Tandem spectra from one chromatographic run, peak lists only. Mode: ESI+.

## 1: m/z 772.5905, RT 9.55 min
major (over 30%): 184.074 631.568
moderate (5 to 30%): 632.570 629.552 630.568 117.093 233.175 175.134 628.534 769.555 177.164 81.070
minor (up to 5%): 185.075 265.258 251.132 563.392 633.499 331.207 295.194 329.221 505.346 123.112 679.464 685.440 334.309 77.056 142.017 633.573

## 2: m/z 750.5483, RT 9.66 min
major (over 30%): 606.555 361.273 607.557
moderate (5 to 30%): 184.072 605.554 387.294 362.281 135.119 292.297 95.085 608.565 391.280 265.250 203.176 339.282 341.306 131.088 392.302
minor (up to 5%): 609.524 184.131 340.285 312.324 155.009 392.263 124.120 157.105 99.122 201.160

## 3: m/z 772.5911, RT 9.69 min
major (over 30%): 631.565 184.074 632.577 629.552
moderate (5 to 30%): 630.566 633.581 628.541 97.103 265.250 115.073 293.277 367.321 368.318 185.072 109.101 157.120 729.485 87.050 309.226 191.144 175.140 429.302 556.988 634.592 267.271
minor (up to 5%): 337.337 769.554 151.146

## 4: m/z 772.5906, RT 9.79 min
major (over 30%): 184.074 631.572 629.556 632.569
moderate (5 to 30%): 633.579 630.556 275.269 289.260 310.327 341.303 577.561 769.614 117.089 336.328 298.973 607.555 769.554 628.538 308.286 173.131 313.049 211.204 231.180 363.292 338.344 192.186 267.001 466.402

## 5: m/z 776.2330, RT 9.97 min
major (over 30%): 355.071 299.063 359.029 356.071
moderate (5 to 30%): 225.043 371.100 285.012 429.088 167.054 223.064 303.023 300.068 360.030 361.026 341.019 281.050 372.102 373.092 184.073 297.086 631.573 357.071 301.056 267.001 239.096 282.051 374.082 287.006

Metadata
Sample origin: Homo sapiens
Mass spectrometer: maXis
Material: breast milk
Method: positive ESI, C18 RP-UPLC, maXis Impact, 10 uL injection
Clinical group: healthy
Extract: methanol-water (4:1)
Keywords: breast milk, GNPS, SEED CMI
